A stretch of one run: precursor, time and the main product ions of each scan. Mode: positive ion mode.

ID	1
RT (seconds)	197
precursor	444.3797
mz	Intensity
59.0630	34
185.1158	3
269.2053	1
310.2133	3
323.2239	11
324.2235	12
381.3850	1
384.2346	3
384.2551	1
384.2778	4
395.3112	1
409.3626	3
427.3690	7
444.3797	100

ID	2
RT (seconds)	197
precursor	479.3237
mz	Intensity
59.0623	24
88.1129	45
89.0711	1
89.1160	14
201.0576	1
309.2257	1
372.1186	2
391.2906	2
413.2627	2
419.2176	1
443.3979	2
461.3978	5
479.3248	100

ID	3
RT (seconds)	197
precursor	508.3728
mz	Intensity
88.1133	40
118.1227	2
332.1504	5
363.2243	1
445.3974	1
464.1907	1
472.4544	4
491.2411	2
508.3701	100

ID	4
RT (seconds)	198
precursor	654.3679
mz	Intensity
353.1880	4
581.2726	10
637.3310	100

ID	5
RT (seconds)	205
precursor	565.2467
mz	Intensity
59.0656	1
223.0548	3
241.0568	1
241.2009	1
271.2028	5
279.1158	5
285.1661	1
321.0211	1
335.1726	8
397.0564	4
425.3084	2
453.1058	2
453.1249	13
505.3080	1
509.1837	30
509.2065	2
547.5044	3
565.2525	100

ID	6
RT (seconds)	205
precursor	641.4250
mz	Intensity
219.1742	100
301.1441	9
361.2270	6
363.2411	3
413.2598	3
581.2577	3
582.3788	5
582.4067	2
624.4002	12

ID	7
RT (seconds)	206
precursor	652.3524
mz	Intensity
88.1139	14
233.1214	1
261.1223	1
414.2643	2
533.2064	1
592.3815	1
594.3911	1
596.2869	1
635.4169	1
652.3549	100

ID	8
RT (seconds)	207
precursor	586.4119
mz	Intensity
119.0860	13
147.1220	2
155.1727	3
273.2642	3
281.1429	3
289.2509	4
299.1457	4
413.2743	7
425.3250	3
435.3267	2
439.3318	4
526.1078	3
551.3697	2
551.4152	2
551.4866	3
568.8113	2
569.3812	100
586.4130	46

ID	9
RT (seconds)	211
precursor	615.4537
mz	Intensity
89.0601	2
133.0850	4
177.1129	3
221.1405	1
265.1552	1
281.2427	1
282.2516	2
341.3385	1
353.2119	1
385.3627	2
472.2961	1
480.8024	1
562.4812	1
598.4501	1
598.5091	2
606.9399	14
607.4414	3
615.4540	100

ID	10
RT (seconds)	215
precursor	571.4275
mz	Intensity
89.0601	3
133.0856	5
177.1131	4
221.1357	2
265.1673	1
309.1993	2
341.3491	1
353.2212	1
385.3713	1
413.2671	5
428.2599	1
436.7744	2
503.3025	2
518.4554	1
554.4045	1
562.9140	24
563.4142	3
571.4288	100

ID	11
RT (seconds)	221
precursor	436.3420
mz	Intensity
88.1110	2
89.0613	2
133.0859	2
149.0233	8
195.1244	3
217.0536	2
261.0398	5
261.1479	2
306.1306	2
363.1994	3
377.1295	18
383.3095	3
391.2920	12
392.0367	2
401.2425	2
419.3179	4
419.3745	20
436.3406	100

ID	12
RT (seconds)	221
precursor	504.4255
mz	Intensity
119.0871	5
133.0667	16
149.0236	20
167.0392	8
174.1225	5
187.1535	5
327.2925	6
337.2172	6
391.2848	21
428.3575	37
428.3747	22
446.3773	87
469.3359	10
469.3506	23
469.3675	8
487.2743	14
487.2998	4
504.4226	100

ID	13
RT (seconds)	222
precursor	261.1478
mz	Intensity
98.9762	100
99.9826	36
140.0054	41
141.0056	43
158.9902	9
159.0009	9
159.0276	23
159.9973	9
160.0359	46
202.1067	15

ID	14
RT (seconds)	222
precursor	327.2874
mz	Intensity
98.9835	82
151.0513	14
152.0532	18
152.0656	51
153.0692	60
174.9892	53
215.0206	65
215.0453	13
228.0900	31
233.0390	26
251.0047	87
251.0395	38
253.2478	14
267.0259	15
286.1699	34
309.2754	100
309.3019	42
327.2855	60

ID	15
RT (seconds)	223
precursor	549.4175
mz	Intensity
89.0596	4
119.0836	4
133.0833	8
177.1114	5
265.1599	4
317.1054	12
335.1158	3
341.3444	2
377.1241	9
385.3727	2
406.2401	5
415.2543	2
428.9209	3
489.2478	38
532.2715	11
540.8936	6
540.9130	11
549.4147	100

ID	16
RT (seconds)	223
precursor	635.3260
mz	Intensity
163.1091	2
203.1474	1
219.1743	4
223.0527	1
241.1883	1
271.2006	1
271.2170	1
279.1161	2
305.0369	2
335.1749	2
361.0995	4
467.1284	4
467.1581	1
523.2035	14
579.2631	20
617.3032	1
618.4568	1
635.3237	100

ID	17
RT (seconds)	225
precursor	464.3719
mz	Intensity
74.0978	57
88.1128	2
149.0241	2
165.0910	11
181.0258	3
343.0195	1
370.3328	2
423.3235	8
429.3712	7
446.3627	1
446.3897	1
447.1188	2
447.2869	23
447.3831	6
464.3737	100

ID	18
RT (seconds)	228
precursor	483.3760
mz	Intensity
71.0876	2
89.0605	6
133.0860	9
155.0972	2
177.1129	6
221.1361	3
265.1679	1
309.1923	2
340.2095	11
348.7219	2
353.2174	1
355.7891	1
459.2807	2
466.3539	7
473.3562	1
474.8642	56
475.3655	7
483.3772	100

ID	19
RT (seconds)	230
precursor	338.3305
mz	Intensity
59.0629	100
60.0670	10
60.0824	14
60.0897	7
67.0534	2
110.1023	4
121.0995	3
149.0238	3
205.0864	2
256.2617	12
279.1612	10
280.1005	7
303.3065	12
320.3301	5
321.3021	27
321.3167	5

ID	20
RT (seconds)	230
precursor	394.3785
mz	Intensity
59.0627	61
71.0868	5
114.1348	5
116.1466	5
149.0223	36
150.0248	49
151.0259	47
152.0324	22
168.0336	5
169.0340	4
195.1265	10
263.1517	5
281.1574	4
281.1763	6
282.1629	8
282.1754	7
377.3334	7
394.3784	100

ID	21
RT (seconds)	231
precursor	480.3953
mz	Intensity
88.1124	60
89.0683	2
89.1154	25
90.0940	4
90.1183	2
167.9947	14
448.3905	5
462.2591	12
462.3942	2
463.3583	3
463.3887	4
480.3939	100

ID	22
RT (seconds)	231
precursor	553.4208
mz	Intensity
59.0638	8
59.0728	2
477.2235	2
493.2481	5
493.2723	2
493.3569	2
553.4158	100

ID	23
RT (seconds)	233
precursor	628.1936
mz	Intensity
207.0316	6
223.0632	25
241.0722	3
266.9995	17
281.0519	18
297.0822	7
341.0190	16
355.0682	85
371.1001	100
389.1172	2
429.0916	14
445.1202	26
593.1562	7
611.1600	6
628.1964	81

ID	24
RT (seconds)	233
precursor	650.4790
mz	Intensity
88.1126	14
221.0965	1
470.7671	1
526.7631	1
526.8344	1
544.7864	1
553.4419	1
592.4382	1
615.4908	1
633.3035	2
633.3976	1
633.5859	1
648.3795	1
650.4763	100

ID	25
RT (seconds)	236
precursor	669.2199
mz	Intensity
59.0620	16
219.1738	45
279.0884	6
279.1177	3
279.1613	6
301.1479	2
391.3157	2
413.2672	6
460.9292	4
549.1224	2
596.3427	3
596.3641	12
609.3402	2
609.3654	3
624.8361	2
650.9124	2
651.2329	2
669.2236	100

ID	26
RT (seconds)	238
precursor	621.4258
mz	Intensity
59.0635	3
184.0681	3
231.1193	2
279.1600	4
310.2065	2
325.3138	2
343.2149	2
481.8045	2
526.2142	3
526.2321	2
539.2834	2
561.2584	3
561.4691	3
563.2212	2
565.2589	2
582.7450	2
603.4541	2
621.4245	100

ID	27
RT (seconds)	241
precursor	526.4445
mz	Intensity
57.0709	1
59.0643	2
88.1127	27
133.0656	2
327.2165	3
405.9506	1
413.2675	3
455.4310	3
459.3854	2
473.4402	2
477.3794	3
491.4059	1
491.4293	3
491.4445	3
509.4029	4
509.4257	2
509.4591	9
526.4416	100

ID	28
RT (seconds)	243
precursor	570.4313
mz	Intensity
133.0654	4
133.0820	3
177.0909	41
301.1390	2
371.2082	9
489.4656	12
499.4523	2
512.3249	1
517.4448	4
517.4595	10
535.4244	2
535.4544	2
535.4812	8
553.3836	2
553.4148	2
553.4549	3
553.4889	9
570.4393	100

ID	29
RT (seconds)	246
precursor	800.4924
mz	Intensity
59.0634	3
149.0231	4
150.0305	1
167.0356	1
184.0767	1
279.1538	1
280.1647	1
391.2869	12
392.2891	18
393.2940	9
408.3275	1
409.3231	2
410.3340	1
725.5051	1
740.2996	1
765.5524	1
782.5887	2
800.4989	100

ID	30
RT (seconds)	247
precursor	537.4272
mz	Intensity
59.0631	13
147.0622	1
281.0514	2
282.0476	1
372.9370	1
413.2538	1
477.3247	3
479.2475	1
479.3737	2
491.4706	1
535.7478	1
537.4225	100

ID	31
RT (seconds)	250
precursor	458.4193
mz	Intensity
84.0935	2
88.1131	69
95.0844	2
153.0176	7
269.2393	3
281.2476	2
319.3409	3
398.2884	12
423.3290	4
423.3624	3
423.3894	2
424.2253	3
441.3215	7
441.3904	20
458.4250	100

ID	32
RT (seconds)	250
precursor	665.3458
mz	Intensity
119.0859	15
133.0618	9
235.1487	3
237.1633	24
279.1173	5
279.1425	4
307.1189	3
411.1816	9
413.2784	2
429.1929	10
441.1873	5
531.2706	4
545.2281	2
545.2676	5
605.2581	4
605.4195	2
654.3220	2
665.3480	100

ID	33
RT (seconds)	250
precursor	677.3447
mz	Intensity
59.0612	4
398.3039	1
558.1760	1
579.5191	2
616.1799	1
617.1819	20
617.2637	1
617.3426	1
617.3741	1
617.4408	2
677.3474	100

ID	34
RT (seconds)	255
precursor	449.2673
mz	Intensity
59.0629	100
282.2792	27
449.2637	12

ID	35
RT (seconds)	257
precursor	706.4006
mz	Intensity
88.1127	15
184.0758	6
185.0781	1
301.1380	2
302.1443	1
316.1787	4
413.2587	2
427.2356	2
427.2823	4
646.0347	1
646.1748	1
646.3540	1
646.4814	1
648.5268	4
689.3923	2
689.4361	2
689.5065	2
706.4063	100

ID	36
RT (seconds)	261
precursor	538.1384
mz	Intensity
59.0634	5
191.0001	3
207.0297	40
209.0056	4
223.0635	100
281.0498	94
297.0817	15
299.0640	17
397.3649	23
415.0339	4
480.2664	4
503.1091	12
520.3762	7
520.4753	4
521.1213	56
521.4301	7
521.5578	4
538.1418	38

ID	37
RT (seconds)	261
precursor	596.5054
mz	Intensity
133.0864	3
177.1096	2
327.2054	2
341.3495	4
385.3672	2
497.4802	2
515.4789	9
525.4666	2
525.4952	2
543.4817	22
552.8481	3
561.4484	2
561.4805	24
578.3846	2
579.3718	2
579.4017	2
579.4897	36
596.5120	100

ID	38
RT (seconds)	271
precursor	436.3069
mz	Intensity
88.1169	1
98.9739	3
148.1224	2
149.0215	3
231.0063	2
261.0499	1
275.1577	2
374.2755	7
376.2868	45
377.1231	3
418.3970	1
419.1635	43
419.3010	1
419.3194	8
436.3082	100

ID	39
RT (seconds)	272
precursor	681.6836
mz	Intensity
59.0630	2
335.1753	3
344.3488	99
453.1228	2
509.1723	7
509.1985	5
565.2599	3
621.3093	100
621.4226	3
622.3166	6
664.4671	4
681.6904	33

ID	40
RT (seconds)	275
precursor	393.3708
mz	Intensity
57.0737	4
58.0755	2
71.0883	4
109.1024	9
113.1321	3
149.0236	100
150.0267	95
151.0291	59
167.0349	15
168.0366	12
169.0362	9
261.1469	4
262.1547	3
263.1520	4
279.1612	5
280.1619	6
281.1636	10
393.3748	16

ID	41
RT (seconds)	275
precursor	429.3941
mz	Intensity
59.0652	4
67.0618	3
81.0735	5
109.1027	52
127.1089	8
127.1161	4
165.0862	4
267.2698	4
393.3731	53
411.3823	100
412.3391	7
412.3856	2
429.3907	27

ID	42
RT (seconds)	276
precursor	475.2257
mz	Intensity
147.0209	7
147.1158	2
148.0242	3
149.0243	2
307.0442	3
335.1790	3
361.0991	3
362.1004	4
363.1042	7
363.2022	2
417.1582	8
418.1642	28
419.1661	100
475.2286	77

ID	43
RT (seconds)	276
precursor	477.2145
mz	Intensity
159.0794	2
193.0404	2
205.0423	2
213.1629	3
215.1433	9
223.0518	14
243.1753	3
271.2059	17
279.1142	26
305.0331	15
335.1769	51
361.0972	35
417.1590	100
477.2180	8

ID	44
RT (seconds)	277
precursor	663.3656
mz	Intensity
59.0638	5
184.0741	25
185.0772	5
413.2703	3
413.2804	2
453.1171	3
509.1611	5
509.1955	5
565.2509	3
565.2633	3
605.3171	7
621.3015	9
621.3439	5
622.2847	3
622.3256	11
643.2752	6
645.5149	3
663.3723	100

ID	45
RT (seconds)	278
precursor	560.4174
mz	Intensity
59.0595	1
88.1126	14
560.4234	100

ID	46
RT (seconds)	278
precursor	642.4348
mz	Intensity
385.2972	5
487.3426	3
505.3491	6
511.1956	3
512.1933	9
513.1982	11
568.2561	5
569.2607	11
624.3243	4
625.3210	100
625.4075	11
642.4328	10

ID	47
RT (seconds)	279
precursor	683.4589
mz	Intensity
454.1246	2
455.1294	2
509.1808	3
510.1878	10
511.1892	15
566.2479	7
567.2521	16
621.3101	4
622.3115	19
623.3144	100
624.4325	2

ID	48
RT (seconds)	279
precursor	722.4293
mz	Intensity
101.1079	2
102.1287	33
509.1836	6
565.2428	6
621.3095	93
722.4240	100

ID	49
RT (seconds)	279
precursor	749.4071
mz	Intensity
87.0574	9
129.0664	2
129.1021	46
129.1382	1
184.0703	7
509.1800	1
565.2326	1
621.2991	4
622.3312	5
641.2588	1
643.2914	33
696.2429	2
708.1833	2
708.2377	6
719.2444	1
749.4028	100

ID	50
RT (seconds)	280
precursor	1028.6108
mz	Intensity
391.2857	3
509.1776	3
565.2477	6
621.3084	100
638.3322	51
1028.6185	16

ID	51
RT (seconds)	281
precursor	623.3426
mz	Intensity
223.0516	11
224.0549	11
271.2055	6
272.2093	8
273.2127	6
279.1151	10
280.1171	12
281.1198	8
335.1779	8
336.1815	13
337.1838	12
454.1260	20
455.1293	25
509.1845	8
510.1887	51
511.1916	100
566.2509	22
567.2543	89

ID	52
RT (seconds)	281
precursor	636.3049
mz	Intensity
184.0753	19
219.1755	5
533.3423	12
565.2339	38
621.2816	18
621.3032	100
622.3104	35
636.3101	89

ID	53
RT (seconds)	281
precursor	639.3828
mz	Intensity
223.0518	5
224.0554	3
271.2062	5
272.2097	6
279.1147	6
280.1185	5
335.1779	8
336.1815	9
453.1236	6
454.1256	14
509.1848	16
510.1884	23
565.2487	10
566.2502	33
621.3113	7
622.3126	100
623.9479	4
624.3242	6

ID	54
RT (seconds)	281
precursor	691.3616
mz	Intensity
71.0622	15
184.0736	4
263.1382	1
413.2654	2
661.3809	2
691.3607	100

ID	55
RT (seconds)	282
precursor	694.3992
mz	Intensity
74.0983	11
184.0731	1
509.1833	1
579.5340	18
621.3145	3
622.3247	1
694.3984	100

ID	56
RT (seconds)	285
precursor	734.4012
mz	Intensity
114.0920	4
509.1863	5
565.2477	5
621.3087	100
734.3920	91

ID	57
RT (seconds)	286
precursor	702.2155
mz	Intensity
184.0732	12
223.0632	10
267.0040	6
281.0490	11
297.0824	6
341.0188	16
355.0688	33
371.1039	37
429.0871	24
445.1188	29
519.1298	2
643.2875	19
644.2952	41
651.1536	2
667.1706	10
667.1945	3
685.1945	2
702.2128	100

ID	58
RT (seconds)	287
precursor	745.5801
mz	Intensity
59.0622	4
125.1071	100
167.0435	3
184.0727	39
219.1818	6
391.3004	3
467.3430	7
604.5425	5
643.2736	13
643.3001	20
643.3176	3
644.2697	10
644.2976	49
644.3271	7
685.3806	11
687.5161	5
701.2474	6
745.5876	96

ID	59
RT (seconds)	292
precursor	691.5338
mz	Intensity
184.0727	15
301.1409	30
413.2657	100
691.5355	66

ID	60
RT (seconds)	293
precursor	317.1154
mz	Intensity
88.1114	2
93.0769	2
215.0193	2
256.9593	17
300.2516	1
317.1163	100

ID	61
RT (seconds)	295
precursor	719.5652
mz	Intensity
184.0724	22
185.0668	1
185.0789	1
301.1427	10
302.1438	1
437.3086	1
441.2979	26
447.3314	1
465.3162	1
465.3440	11
617.1700	1
617.2051	2
657.8218	2
701.5445	3
701.5892	1
719.5651	100

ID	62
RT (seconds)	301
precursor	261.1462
mz	Intensity
54.9908	3
59.0654	10
98.9741	100
99.9789	39
141.0084	18
141.0340	20
158.9978	17
159.0270	26
159.9987	13
160.0406	9
201.0231	5
244.1595	5

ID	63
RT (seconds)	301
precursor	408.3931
mz	Intensity
57.0752	3
71.0880	3
113.1340	3
149.0234	100
167.0345	14
279.1584	10
348.7473	3
357.7500	4
391.2881	51
408.3965	3

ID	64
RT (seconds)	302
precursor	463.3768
mz	Intensity
125.0579	30
139.0831	32
177.0911	9
301.1392	88
342.0089	97
403.3616	41
417.3884	14
430.0919	28
445.3656	14
445.3849	100

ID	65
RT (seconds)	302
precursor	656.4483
mz	Intensity
119.0874	19
183.0580	14
302.1332	14
309.0416	5
583.2239	38
591.3680	19
597.3949	32
597.4087	26
639.3199	46
639.4223	100
639.4450	13
639.5287	20
656.4395	59

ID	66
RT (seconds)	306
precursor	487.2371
mz	Intensity
147.0201	7
147.1187	3
165.0313	4
229.0011	3
305.0338	4
361.0957	10
417.1567	100
487.2354	52

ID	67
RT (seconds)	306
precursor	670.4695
mz	Intensity
119.0848	14
135.0853	3
239.2329	8
367.2636	5
385.2932	41
385.3204	3
501.3466	15
501.3715	3
519.3642	64
635.4275	5
635.5253	2
653.3647	2
653.4412	100
653.4918	7
670.4673	66

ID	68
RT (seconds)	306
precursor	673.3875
mz	Intensity
59.0620	10
184.0765	100
310.3100	6
393.3044	19
638.4695	17

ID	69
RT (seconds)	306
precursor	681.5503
mz	Intensity
335.1729	1
468.4821	1
474.4559	1
492.4857	1
498.4881	10
509.1863	3
565.2401	2
621.3062	9
621.3350	1
622.3030	1
622.4772	23
681.5505	100

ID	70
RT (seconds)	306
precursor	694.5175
mz	Intensity
280.2584	1
414.2674	1
448.7718	1
474.4628	5
475.4679	1
492.4747	7
577.6952	1
579.5340	35
654.4346	2
664.9797	7
665.4719	2
677.5526	1
694.5183	100

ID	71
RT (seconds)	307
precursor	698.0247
mz	Intensity
146.9815	3
514.4590	57
515.4622	55
638.4507	80
639.4558	100
698.0261	12

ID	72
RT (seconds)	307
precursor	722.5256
mz	Intensity
102.1298	2
184.0705	15
185.0777	1
335.1722	1
467.3529	1
607.5633	2
621.3010	5
621.3417	2
638.4588	2
697.5312	1
705.4791	2
722.5334	100

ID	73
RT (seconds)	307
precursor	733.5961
mz	Intensity
184.0723	22
675.5416	100
733.5940	22

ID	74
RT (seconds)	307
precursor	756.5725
mz	Intensity
132.1332	2
184.0671	15
271.2331	10
493.4646	3
514.4506	13
515.4592	34
545.4767	2
545.5067	24
638.4495	24
639.4214	2
639.4589	49
697.4908	7
697.5207	34
697.5574	5
698.5288	100
754.4662	5
756.5653	66

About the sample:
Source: Homo sapiens
This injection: neuropathy: no neuropathy; method: reversed-phase LC-MS QTOF positive mode; clinical group: Normoglycemic; material: plasma
Data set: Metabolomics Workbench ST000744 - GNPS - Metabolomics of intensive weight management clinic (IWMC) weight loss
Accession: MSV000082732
